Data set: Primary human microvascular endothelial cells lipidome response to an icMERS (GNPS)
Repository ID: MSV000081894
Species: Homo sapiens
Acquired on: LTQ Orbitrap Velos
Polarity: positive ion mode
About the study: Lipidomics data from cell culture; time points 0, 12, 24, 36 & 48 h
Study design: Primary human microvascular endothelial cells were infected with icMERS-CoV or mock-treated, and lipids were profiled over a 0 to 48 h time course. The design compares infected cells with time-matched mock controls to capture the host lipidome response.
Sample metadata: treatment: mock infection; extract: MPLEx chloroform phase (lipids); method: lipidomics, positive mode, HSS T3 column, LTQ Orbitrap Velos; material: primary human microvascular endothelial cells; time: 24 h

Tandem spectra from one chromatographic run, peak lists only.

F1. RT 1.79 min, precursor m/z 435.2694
419.183 ... 100% | 418.345 ... 100% | 417.396 ... 17% | 401.260 ... 29% | 392.068 ... 14% | 391.236 ... 61% | 379.434 ... 13% | 377.128 ... 12% | 357.118 ... 18% | 349.033 ... 14% | 323.037 ... 16% | 306.286 ... 48% | 284.339 ... 13% | 227.077 ... 15% | 157.124 ... 30% | 142.997 ... 13% | 123.115 ... 22% | 113.091 ... 12%

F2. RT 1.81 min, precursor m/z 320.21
303.184 ... 100% | 302.152 ... 47% | 285.091 ... 24% | 278.967 ... 12% | 275.167 ... 25% | 257.201 ... 13% | 226.944 ... 10% | 215.136 ... 11% | 185.198 ... 9% | 159.128 ... 24% | 157.080 ... 14% | 139.118 ... 22% | 131.053 ... 9% | 123.056 ... 9% | 113.155 ... 14% | 97.136 ... 14% | 95.080 ... 8% | 93.131 ... 11%

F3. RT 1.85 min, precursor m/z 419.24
402.330 ... 68% | 401.132 ... 100% | 384.117 ... 25% | 382.842 ... 13% | 374.333 ... 26% | 360.022 ... 11% | 359.104 ... 23% | 356.319 ... 18% | 345.152 ... 24% | 321.041 ... 14% | 299.134 ... 23% | 288.973 ... 12% | 287.210 ... 12% | 275.097 ... 17% | 271.311 ... 11% | 255.229 ... 10% | 124.154 ... 10% | 85.051 ... 16%

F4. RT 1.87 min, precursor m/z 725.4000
708.501 ... 48% | 707.850 ... 12% | 707.181 ... 14% | 703.808 ... 8% | 694.989 ... 11% | 690.419 ... 12% | 665.429 ... 7% | 649.059 ... 7% | 627.491 ... 30% | 609.180 ... 16% | 605.232 ... 7% | 579.098 ... 15% | 577.284 ... 8% | 565.108 ... 6% | 479.353 ... 8% | 351.304 ... 100% | 340.039 ... 43% | 179.073 ... 9%

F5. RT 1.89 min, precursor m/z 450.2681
433.273 ... 100% | 432.431 ... 59% | 415.242 ... 57% | 408.934 ... 15% | 407.187 ... 18% | 406.035 ... 24% | 399.296 ... 23% | 390.218 ... 26% | 387.130 ... 49% | 376.190 ... 18% | 345.168 ... 15% | 320.211 ... 27% | 224.944 ... 15% | 215.074 ... 27% | 157.112 ... 42% | 155.186 ... 17% | 123.075 ... 24% | 97.118 ... 29%

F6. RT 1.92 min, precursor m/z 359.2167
343.121 ... 14% | 342.195 ... 50% | 341.231 ... 100% | 323.147 ... 11% | 315.285 ... 8% | 314.269 ... 36% | 313.250 ... 9% | 301.171 ... 11% | 298.295 ... 12% | 271.153 ... 43% | 267.062 ... 10% | 261.147 ... 10% | 258.279 ... 15% | 253.206 ... 15% | 227.134 ... 17% | 197.021 ... 12% | 171.222 ... 9% | 123.146 ... 11%

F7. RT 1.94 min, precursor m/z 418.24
401.240 ... 100% | 400.269 ... 64% | 383.195 ... 41% | 373.203 ... 38% | 355.358 ... 16% | 343.986 ... 7% | 341.217 ... 7% | 337.124 ... 17% | 329.259 ... 7% | 283.124 ... 7% | 271.243 ... 8% | 243.146 ... 8% | 157.126 ... 14% | 153.145 ... 10% | 125.120 ... 8% | 123.149 ... 7% | 115.098 ... 13% | 111.122 ... 13%

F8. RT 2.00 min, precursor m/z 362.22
345.250 ... 100% | 344.386 ... 29% | 327.138 ... 11% | 318.999 ... 6% | 317.258 ... 19% | 302.213 ... 9% | 300.886 ... 5% | 299.223 ... 11% | 283.330 ... 5% | 281.131 ... 8% | 232.181 ... 11% | 169.149 ... 5% | 123.141 ... 10% | 115.048 ... 8% | 113.128 ... 9% | 111.081 ... 6% | 101.134 ... 9% | 99.069 ... 11%

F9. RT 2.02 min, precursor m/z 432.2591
416.146 ... 100% | 415.057 ... 90% | 398.319 ... 18% | 397.302 ... 16% | 388.284 ... 26% | 387.327 ... 14% | 358.255 ... 13% | 336.092 ... 13% | 332.800 ... 15% | 322.817 ... 18% | 321.099 ... 19% | 296.173 ... 13% | 289.021 ... 19% | 286.979 ... 15% | 275.175 ... 30% | 227.165 ... 17% | 141.113 ... 38% | 128.118 ... 17%

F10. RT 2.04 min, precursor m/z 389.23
372.296 ... 100% | 371.130 ... 65% | 354.177 ... 13% | 353.149 ... 8% | 345.033 ... 9% | 341.972 ... 14% | 335.398 ... 9% | 329.013 ... 17% | 315.876 ... 13% | 315.161 ... 12% | 313.336 ... 8% | 303.085 ... 9% | 301.343 ... 11% | 295.259 ... 10% | 286.982 ... 14% | 269.171 ... 14% | 162.098 ... 11% | 111.074 ... 10%

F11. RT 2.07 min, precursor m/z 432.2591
415.201 ... 100% | 414.309 ... 20% | 397.114 ... 21% | 387.145 ... 14% | 381.208 ... 6% | 372.842 ... 8% | 369.163 ... 11% | 355.237 ... 8% | 345.333 ... 6% | 302.185 ... 17% | 255.065 ... 6% | 229.169 ... 6% | 167.132 ... 8% | 157.114 ... 9% | 127.042 ... 5% | 123.158 ... 7% | 113.077 ... 7% | 95.097 ... 6%

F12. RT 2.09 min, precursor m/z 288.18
227.200 ... 36% | 219.055 ... 5% | 106.086 ... 100%

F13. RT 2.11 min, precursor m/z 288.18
271.200 ... 73% | 270.164 ... 35% | 253.131 ... 16% | 247.219 ... 5% | 243.308 ... 9% | 237.239 ... 4% | 225.051 ... 12% | 207.156 ... 4% | 151.138 ... 4% | 141.091 ... 4% | 138.897 ... 4% | 123.138 ... 15% | 106.080 ... 100%

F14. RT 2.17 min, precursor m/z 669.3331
652.421 ... 100% | 651.797 ... 27% | 651.036 ... 7% | 649.047 ... 7% | 647.209 ... 9% | 613.476 ... 5% | 584.082 ... 7% | 539.439 ... 8% | 521.333 ... 6% | 516.546 ... 7% | 496.234 ... 9% | 425.294 ... 7% | 405.282 ... 7% | 367.077 ... 7% | 352.826 ... 6% | 340.075 ... 23% | 295.300 ... 60% | 165.054 ... 6%

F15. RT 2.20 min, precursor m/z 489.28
480.883 ... 17% | 472.381 ... 100% | 471.753 ... 53% | 471.114 ... 83% | 444.883 ... 42% | 433.345 ... 27% | 431.460 ... 22% | 429.177 ... 38% | 426.493 ... 38% | 414.924 ... 34% | 401.204 ... 21% | 391.111 ... 33% | 385.280 ... 27% | 377.277 ... 19% | 375.280 ... 26% | 318.808 ... 25% | 257.230 ... 18% | 253.155 ... 17%

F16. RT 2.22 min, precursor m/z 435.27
418.258 ... 65% | 417.258 ... 100% | 399.434 ... 10% | 379.124 ... 12% | 377.098 ... 8% | 375.004 ... 14% | 362.400 ... 19% | 357.790 ... 9% | 349.926 ... 8% | 348.186 ... 8% | 337.057 ... 7% | 322.996 ... 9% | 321.194 ... 8% | 316.302 ... 9% | 305.219 ... 10% | 169.039 ... 8% | 125.132 ... 8% | 113.153 ... 8%

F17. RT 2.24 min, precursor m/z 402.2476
385.229 ... 100% | 384.227 ... 69% | 367.289 ... 23% | 366.411 ... 29% | 361.085 ... 10% | 359.044 ... 12% | 357.208 ... 40% | 343.149 ... 16% | 342.098 ... 20% | 339.193 ... 25% | 328.275 ... 8% | 325.338 ... 13% | 307.281 ... 9% | 305.099 ... 12% | 297.252 ... 9% | 253.240 ... 9% | 155.109 ... 9% | 97.098 ... 20%

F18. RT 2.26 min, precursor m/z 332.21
315.211 ... 100% | 314.344 ... 23% | 297.155 ... 28% | 290.352 ... 6% | 288.081 ... 5% | 287.121 ... 44% | 269.151 ... 15% | 213.026 ... 7% | 209.134 ... 5% | 185.068 ... 4% | 169.134 ... 11% | 153.079 ... 4% | 123.138 ... 4% | 101.075 ... 6%

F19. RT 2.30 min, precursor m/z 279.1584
261.131 ... 31% | 243.204 ... 6% | 205.074 ... 100% | 149.130 ... 19%

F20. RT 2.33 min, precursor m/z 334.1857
317.107 ... 71% | 316.084 ... 100% | 274.031 ... 31% | 249.109 ... 15% | 246.284 ... 18% | 235.130 ... 18% | 171.196 ... 24% | 169.068 ... 21% | 163.069 ... 14% | 157.014 ... 21% | 125.041 ... 16% | 115.145 ... 39% | 113.144 ... 38% | 111.135 ... 15% | 109.109 ... 30% | 101.022 ... 22% | 99.059 ... 18% | 95.134 ... 22%

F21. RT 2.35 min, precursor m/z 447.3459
431.087 ... 15% | 430.300 ... 13% | 429.174 ... 18% | 327.142 ... 5% | 317.178 ... 4% | 307.148 ... 40% | 289.101 ... 86% | 287.358 ... 5% | 155.201 ... 4% | 148.923 ... 11% | 141.099 ... 100% | 99.063 ... 25% | 85.069 ... 21%

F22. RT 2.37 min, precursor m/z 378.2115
361.981 ... 28% | 361.070 ... 100% | 343.100 ... 12% | 338.683 ... 16% | 337.135 ... 14% | 335.060 ... 14% | 333.323 ... 9% | 319.155 ... 22% | 305.275 ... 9% | 296.119 ... 13% | 291.299 ... 19% | 287.266 ... 29% | 279.150 ... 11% | 233.123 ... 9% | 179.190 ... 19% | 140.069 ... 9% | 131.163 ... 13% | 115.115 ... 9%

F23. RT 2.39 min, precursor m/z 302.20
285.103 ... 100% | 283.998 ... 12% | 267.185 ... 15% | 266.216 ... 6% | 261.159 ... 6% | 257.937 ... 5% | 257.208 ... 10% | 242.187 ... 5% | 241.306 ... 7% | 227.136 ... 11% | 225.226 ... 9% | 157.144 ... 9%

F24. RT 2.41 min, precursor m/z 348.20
331.176 ... 100% | 330.212 ... 35% | 320.162 ... 17% | 313.113 ... 50% | 306.976 ... 10% | 303.201 ... 19% | 285.206 ... 37% | 270.992 ... 13% | 241.138 ... 19% | 234.092 ... 14% | 225.238 ... 15% | 209.045 ... 12% | 181.076 ... 11% | 169.144 ... 37% | 157.080 ... 17% | 136.029 ... 16% | 115.073 ... 14% | 113.054 ... 28%

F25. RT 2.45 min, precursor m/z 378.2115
361.137 ... 100% | 360.183 ... 66% | 336.665 ... 26% | 332.310 ... 34% | 319.146 ... 28% | 315.169 ... 34% | 301.147 ... 17% | 290.276 ... 20% | 248.241 ... 65% | 187.198 ... 20% | 155.197 ... 20% | 123.161 ... 26% | 115.111 ... 38% | 113.082 ... 36% | 111.138 ... 35% | 99.119 ... 42% | 97.128 ... 75% | 85.119 ... 24%

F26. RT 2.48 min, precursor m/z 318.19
301.027 ... 100% | 283.255 ... 11% | 273.206 ... 12% | 255.186 ... 6% | 243.034 ... 6% | 241.169 ... 6% | 215.092 ... 7% | 213.101 ... 5% | 165.206 ... 5% | 157.131 ... 22% | 137.099 ... 8% | 127.097 ... 8% | 125.168 ... 12% | 115.057 ... 7% | 113.091 ... 14% | 111.148 ... 7% | 99.056 ... 16% | 97.041 ... 12%

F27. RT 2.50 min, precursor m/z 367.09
349.207 ... 41% | 340.073 ... 29% | 331.345 ... 11% | 309.010 ... 100% | 307.212 ... 7% | 237.232 ... 6%

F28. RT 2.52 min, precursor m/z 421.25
404.260 ... 25% | 403.216 ... 100% | 386.132 ... 7% | 376.367 ... 83% | 375.195 ... 6% | 363.273 ... 9% | 359.278 ... 7% | 358.132 ... 10% | 346.318 ... 6% | 333.272 ... 12% | 322.923 ... 7% | 315.203 ... 6% | 293.256 ... 7% | 291.031 ... 15% | 281.222 ... 7% | 237.060 ... 6% | 233.255 ... 7% | 99.084 ... 7%

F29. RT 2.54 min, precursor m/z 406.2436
389.223 ... 100% | 388.219 ... 48% | 371.238 ... 35% | 361.405 ... 22% | 343.167 ... 22% | 332.307 ... 17% | 327.279 ... 12% | 304.148 ... 10% | 276.222 ... 63% | 275.091 ... 22% | 257.274 ... 12% | 255.294 ... 10% | 197.168 ... 11% | 188.919 ... 9% | 171.212 ... 17% | 123.113 ... 20% | 115.072 ... 10% | 101.139 ... 13%

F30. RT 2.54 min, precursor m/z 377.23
322.892 ... 27% | 279.978 ... 51% | 278.850 ... 100% | 266.048 ... 29% | 223.094 ... 24% | 198.895 ... 64% | 191.188 ... 33% | 144.062 ... 68% | 143.056 ... 29% | 142.937 ... 41%

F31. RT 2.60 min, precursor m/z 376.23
359.169 ... 100% | 358.172 ... 41% | 341.240 ... 33% | 331.204 ... 36% | 313.191 ... 37% | 302.230 ... 9% | 295.234 ... 10% | 278.962 ... 7% | 246.227 ... 21% | 157.155 ... 12% | 139.138 ... 7% | 137.166 ... 8% | 123.052 ... 16% | 115.081 ... 7% | 113.072 ... 14% | 101.082 ... 7% | 99.070 ... 25% | 97.113 ... 12%

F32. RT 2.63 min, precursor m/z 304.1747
287.162 ... 100% | 286.241 ... 33% | 269.275 ... 17% | 268.332 ... 7% | 259.315 ... 13% | 241.252 ... 16% | 237.147 ... 9% | 229.054 ... 7% | 211.155 ... 6% | 187.223 ... 5% | 160.110 ... 5% | 158.991 ... 6% | 157.131 ... 8% | 127.106 ... 5% | 125.123 ... 6% | 115.138 ... 6% | 113.127 ... 6% | 99.129 ... 21%

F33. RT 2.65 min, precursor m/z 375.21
367.429 ... 20% | 359.331 ... 13% | 358.196 ... 33% | 357.096 ... 100% | 347.281 ... 8% | 340.233 ... 38% | 333.046 ... 18% | 331.380 ... 17% | 330.225 ... 9% | 329.101 ... 16% | 316.211 ... 12% | 315.165 ... 13% | 312.203 ... 11% | 295.136 ... 9% | 293.115 ... 18% | 286.014 ... 11% | 270.887 ... 14% | 255.130 ... 35%

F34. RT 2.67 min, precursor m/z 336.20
319.262 ... 53% | 318.377 ... 100% | 308.335 ... 18% | 307.304 ... 11% | 294.997 ... 9% | 291.179 ... 31% | 290.175 ... 16% | 277.204 ... 12% | 274.300 ... 10% | 273.315 ... 10% | 262.078 ... 7% | 260.979 ... 10% | 255.005 ... 7% | 251.193 ... 8% | 198.098 ... 7% | 141.177 ... 15% | 123.166 ... 19% | 87.033 ... 8%

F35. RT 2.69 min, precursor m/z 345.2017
329.234 ... 100% | 328.157 ... 71% | 318.186 ... 13% | 317.111 ... 8% | 311.158 ... 15% | 310.023 ... 10% | 302.234 ... 14% | 301.222 ... 41% | 287.900 ... 7% | 286.324 ... 9% | 283.222 ... 33% | 226.078 ... 5% | 215.205 ... 15% | 186.178 ... 6% | 183.199 ... 5% | 171.217 ... 8% | 146.093 ... 21% | 97.014 ... 5%

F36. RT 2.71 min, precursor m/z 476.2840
469.366 ... 15% | 460.275 ... 92% | 459.328 ... 100% | 446.321 ... 5% | 445.285 ... 10% | 442.357 ... 14% | 434.485 ... 10% | 433.199 ... 9% | 432.251 ... 7% | 431.110 ... 6% | 425.069 ... 6% | 419.296 ... 6% | 417.277 ... 6% | 414.278 ... 8% | 402.210 ... 10% | 400.291 ... 5% | 375.324 ... 8% | 347.324 ... 5%

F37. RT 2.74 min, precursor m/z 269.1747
269.174 ... 58% | 251.164 ... 33% | 233.153 ... 26% | 209.153 ... 100% | 207.138 ... 12% | 205.159 ... 23% | 191.143 ... 14% | 181.158 ... 17% | 181.086 ... 13% | 167.070 ... 11% | 165.164 ... 74% | 163.148 ... 38% | 153.091 ... 25% | 151.148 ... 15% | 139.075 ... 20% | 123.117 ... 28% | 109.101 ... 37% | 95.085 ... 20%

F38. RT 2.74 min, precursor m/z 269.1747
251.155 ... 100% | 233.199 ... 35% | 223.203 ... 12% | 209.191 ... 14% | 207.161 ... 7% | 205.191 ... 16% | 189.194 ... 7% | 181.153 ... 5% | 179.191 ... 4%

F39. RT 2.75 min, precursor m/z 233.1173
233.117 ... 19% | 205.122 ... 91% | 149.060 ... 100% | 121.028 ... 8%

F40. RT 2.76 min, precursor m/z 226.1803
226.180 ... 100% | 209.153 ... 7% | 208.169 ... 58% | 198.185 ... 21% | 191.143 ... 2% | 190.159 ... 3% | 181.158 ... 16% | 180.174 ... 51% | 173.132 ... 9% | 163.148 ... 31% | 138.128 ... 3% | 124.112 ... 4% | 121.101 ... 5% | 114.091 ... 3% | 111.080 ... 3% | 107.085 ... 6% | 97.101 ... 4% | 95.085 ... 6%

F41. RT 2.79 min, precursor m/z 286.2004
269.147 ... 100% | 268.133 ... 48% | 250.100 ... 4% | 240.145 ... 28% | 230.113 ... 5% | 168.209 ... 5%

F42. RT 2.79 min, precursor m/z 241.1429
241.142 ... 33% | 223.132 ... 100% | 205.122 ... 98% | 195.138 ... 23% | 179.143 ... 7% | 177.127 ... 52% | 167.070 ... 15% | 165.091 ... 19% | 163.111 ... 7% | 159.116 ... 5% | 153.054 ... 14% | 151.148 ... 12% | 149.132 ... 15% | 139.075 ... 16% | 135.117 ... 9% | 125.059 ... 11% | 123.080 ... 6% | 97.101 ... 9%

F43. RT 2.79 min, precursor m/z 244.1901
226.180 ... 100% | 208.169 ... 36% | 198.185 ... 11% | 181.158 ... 9% | 180.174 ... 18% | 163.148 ... 14% | 146.081 ... 44% | 140.106 ... 5%

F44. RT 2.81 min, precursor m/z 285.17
285.169 ... 59% | 267.159 ... 46% | 249.148 ... 11% | 239.164 ... 100% | 221.153 ... 22% | 211.169 ... 20% | 197.080 ... 23% | 183.065 ... 24% | 175.148 ... 14% | 169.086 ... 12% | 165.091 ... 26% | 155.070 ... 12% | 151.148 ... 30% | 151.075 ... 36% | 137.059 ... 29% | 123.080 ... 11% | 121.101 ... 13% | 107.085 ... 15%

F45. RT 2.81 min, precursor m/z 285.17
268.117 ... 5% | 267.181 ... 100% | 249.092 ... 7% | 239.172 ... 79% | 229.113 ... 15% | 221.117 ... 13% | 197.096 ... 6% | 183.106 ... 6% | 151.119 ... 5%

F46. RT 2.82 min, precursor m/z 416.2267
399.199 ... 12% | 398.262 ... 7% | 371.231 ... 6% | 359.243 ... 5% | 298.173 ... 6% | 284.171 ... 7% | 216.109 ... 100% | 202.110 ... 77% | 123.094 ... 10%

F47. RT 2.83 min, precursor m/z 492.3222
419.234 ... 32% | 418.221 ... 30% | 364.175 ... 4% | 363.171 ... 100% | 362.160 ... 14% | 361.158 ... 4% | 307.107 ... 19%

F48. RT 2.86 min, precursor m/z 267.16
249.174 ... 100% | 239.176 ... 5% | 231.094 ... 13% | 221.151 ... 42% | 211.117 ... 9% | 207.087 ... 20% | 205.180 ... 6% | 203.122 ... 7% | 197.063 ... 6% | 193.184 ... 5% | 183.178 ... 8% | 179.133 ... 7% | 165.084 ... 6% | 136.049 ... 22%

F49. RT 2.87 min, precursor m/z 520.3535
503.310 ... 11% | 475.265 ... 100% | 419.260 ... 14%

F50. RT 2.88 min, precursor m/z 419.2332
419.232 ... 5% | 363.171 ... 88% | 307.109 ... 100% | 251.046 ... 35%

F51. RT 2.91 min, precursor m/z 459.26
459.265 ... 27% | 403.203 ... 100% | 347.140 ... 12%

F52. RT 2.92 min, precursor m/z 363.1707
363.172 ... 8% | 308.112 ... 100% | 307.109 ... 48% | 252.050 ... 98% | 251.046 ... 97%

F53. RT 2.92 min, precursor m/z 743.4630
613.777 ... 4% | 575.224 ... 4% | 571.166 ... 4% | 443.143 ... 4% | 419.237 ... 5% | 417.218 ... 14% | 379.168 ... 4% | 363.171 ... 100% | 361.156 ... 14% | 307.108 ... 45% | 251.045 ... 12% | 177.110 ... 4%

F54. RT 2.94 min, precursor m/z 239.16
221.119 ... 100% | 211.182 ... 43% | 207.116 ... 25% | 203.132 ... 12% | 195.195 ... 6% | 193.139 ... 15% | 183.129 ... 12% | 179.128 ... 57% | 177.093 ... 16% | 175.217 ... 5% | 169.046 ... 24% | 165.177 ... 6% | 161.098 ... 6% | 155.056 ... 35% | 151.104 ... 15% | 141.100 ... 7% | 137.104 ... 8% | 133.035 ... 51%

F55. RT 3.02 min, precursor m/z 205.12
205.122 ... 100% | 177.127 ... 3% | 177.091 ... 8% | 177.054 ... 5% | 163.112 ... 3% | 159.117 ... 3% | 149.059 ... 71% | 121.028 ... 8%

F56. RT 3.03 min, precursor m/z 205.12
188.137 ... 18% | 187.122 ... 100% | 177.184 ... 84% | 163.099 ... 33% | 161.160 ... 9% | 149.140 ... 56% | 147.165 ... 11% | 145.022 ... 10% | 135.139 ... 9% | 123.139 ... 4% | 121.082 ... 4% | 109.086 ... 5% | 107.074 ... 8%

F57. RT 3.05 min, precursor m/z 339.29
339.289 ... 57% | 321.277 ... 100% | 303.323 ... 16% | 297.281 ... 7% | 293.213 ... 15% | 283.180 ... 17% | 279.239 ... 17% | 265.296 ... 70% | 255.161 ... 17% | 251.240 ... 7% | 209.239 ... 6% | 191.242 ... 7% | 177.224 ... 6% | 149.165 ... 15% | 135.103 ... 22% | 121.164 ... 15% | 111.130 ... 7% | 109.082 ... 13%

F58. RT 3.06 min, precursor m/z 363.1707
363.171 ... 25% | 307.109 ... 95% | 251.046 ... 100%

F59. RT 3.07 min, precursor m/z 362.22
307.109 ... 100% | 251.046 ... 58% | 99.044 ... 7%

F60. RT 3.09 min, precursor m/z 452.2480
443.705 ... 49% | 435.360 ... 100% | 434.325 ... 45% | 433.369 ... 7% | 417.268 ... 10% | 407.374 ... 16% | 396.206 ... 8% | 283.295 ... 5% | 157.123 ... 8% | 141.080 ... 5% | 139.032 ... 4% | 115.048 ... 5% | 113.065 ... 15% | 111.113 ... 8% | 101.063 ... 5% | 99.054 ... 14% | 97.136 ... 8%

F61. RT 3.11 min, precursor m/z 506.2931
497.811 ... 49% | 489.309 ... 100% | 487.733 ... 8% | 471.200 ... 50% | 461.406 ... 14% | 455.344 ... 19% | 450.276 ... 15% | 439.174 ... 13% | 431.160 ... 11% | 376.286 ... 24% | 215.177 ... 9% | 169.143 ... 11% | 157.049 ... 27% | 139.140 ... 9% | 123.096 ... 20% | 115.076 ... 10% | 113.131 ... 10% | 111.105 ... 14%

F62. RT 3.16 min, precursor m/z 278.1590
261.269 ... 41% | 260.236 ... 100% | 243.027 ... 75% | 236.224 ... 6% | 218.174 ... 13% | 215.189 ... 32% | 204.133 ... 28% | 201.254 ... 7% | 194.957 ... 7% | 187.002 ... 8% | 173.194 ... 7% | 169.149 ... 26% | 164.199 ... 8% | 150.091 ... 6% | 143.154 ... 25% | 125.129 ... 16% | 115.085 ... 39% | 97.136 ... 14%

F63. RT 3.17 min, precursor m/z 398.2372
389.941 ... 91% | 381.176 ... 92% | 380.195 ... 100% | 370.149 ... 5% | 362.986 ... 87% | 355.265 ... 6% | 353.324 ... 25% | 340.379 ... 6% | 335.264 ... 12% | 329.231 ... 19% | 323.173 ... 5% | 295.128 ... 23% | 285.206 ... 5% | 211.208 ... 5% | 160.106 ... 20% | 135.106 ... 5% | 113.106 ... 7% | 99.112 ... 7%

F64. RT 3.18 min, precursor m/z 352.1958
335.166 ... 26% | 334.283 ... 100% | 317.194 ... 17% | 316.261 ... 5% | 306.236 ... 5% | 289.303 ... 16% | 278.264 ... 7% | 222.071 ... 10% | 220.206 ... 6% | 171.196 ... 7% | 141.177 ... 6% | 130.980 ... 12% | 121.066 ... 7% | 115.130 ... 6% | 113.144 ... 16% | 111.149 ... 7% | 101.129 ... 14% | 97.038 ... 22%

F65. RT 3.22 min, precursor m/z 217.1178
217.121 ... 100% | 199.109 ... 8% | 189.127 ... 8% | 189.090 ... 7% | 175.111 ... 13% | 172.096 ... 46% | 159.116 ... 7% | 157.102 ... 7% | 156.102 ... 6% | 155.070 ... 9% | 154.122 ... 10% | 153.114 ... 6% | 138.091 ... 88% | 123.080 ... 20% | 111.067 ... 21% | 99.044 ... 6% | 98.060 ... 67% | 96.081 ... 8%

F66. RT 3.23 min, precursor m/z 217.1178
200.107 ... 8% | 199.187 ... 18% | 187.153 ... 44% | 183.137 ... 6% | 172.102 ... 29% | 156.141 ... 57% | 155.102 ... 28% | 153.188 ... 6% | 138.101 ... 47% | 123.134 ... 5% | 113.146 ... 37% | 111.130 ... 9% | 98.104 ... 100% | 83.117 ... 39%

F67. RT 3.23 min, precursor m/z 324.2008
316.266 ... 17% | 307.194 ... 26% | 306.250 ... 100% | 292.237 ... 7% | 289.250 ... 28% | 288.318 ... 12% | 282.230 ... 7% | 279.222 ... 7% | 278.320 ... 9% | 266.176 ... 7% | 240.216 ... 5% | 236.247 ... 5% | 123.095 ... 4%

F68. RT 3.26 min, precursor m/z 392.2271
384.256 ... 12% | 383.418 ... 10% | 375.229 ... 51% | 374.311 ... 100% | 373.384 ... 19% | 357.281 ... 25% | 356.328 ... 12% | 329.209 ... 20% | 292.298 ... 10% | 290.275 ... 11% | 289.198 ... 7% | 157.148 ... 10% | 123.105 ... 14% | 115.094 ... 12% | 113.065 ... 15% | 109.080 ... 8% | 99.090 ... 13% | 97.075 ... 12%

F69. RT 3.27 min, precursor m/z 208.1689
190.159 ... 8% | 190.122 ... 11% | 180.174 ... 100% | 180.079 ... 5% | 163.148 ... 10% | 146.117 ... 6% | 138.127 ... 16% | 132.102 ... 22% | 126.091 ... 63% | 124.112 ... 23% | 121.101 ... 8% | 110.096 ... 11% | 107.085 ... 9% | 98.096 ... 27% | 96.080 ... 6% | 95.085 ... 6% | 93.069 ... 5%

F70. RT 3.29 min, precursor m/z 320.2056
303.164 ... 100% | 302.229 ... 62% | 301.343 ... 8% | 285.127 ... 54% | 267.072 ... 10% | 245.065 ... 19% | 235.118 ... 15% | 227.119 ... 14% | 195.107 ... 6% | 185.108 ... 33% | 167.181 ... 8% | 139.012 ... 13% | 127.082 ... 12% | 125.083 ... 6% | 123.105 ... 17% | 113.049 ... 29% | 101.038 ... 6% | 99.105 ... 9%

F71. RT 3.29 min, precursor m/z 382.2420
365.285 ... 17% | 364.274 ... 100% | 350.266 ... 11% | 347.223 ... 5% | 346.267 ... 14% | 337.278 ... 6% | 336.343 ... 5% | 327.083 ... 12% | 322.249 ... 6% | 285.260 ... 6% | 122.956 ... 5% | 96.998 ... 4%

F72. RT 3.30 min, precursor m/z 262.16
245.068 ... 12% | 244.171 ... 7% | 226.978 ... 12% | 217.068 ... 100%

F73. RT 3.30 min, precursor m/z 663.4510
551.328 ... 15% | 495.265 ... 61% | 439.202 ... 100% | 383.140 ... 29%

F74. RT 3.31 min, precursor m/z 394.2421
377.190 ... 48% | 376.221 ... 100% | 375.270 ... 16% | 359.133 ... 11% | 358.267 ... 7% | 349.335 ... 7% | 348.343 ... 7% | 343.240 ... 6% | 318.128 ... 50% | 308.249 ... 7% | 292.043 ... 7% | 209.128 ... 7% | 157.157 ... 8% | 141.027 ... 7% | 125.120 ... 8% | 123.065 ... 12% | 99.013 ... 11% | 97.057 ... 8%
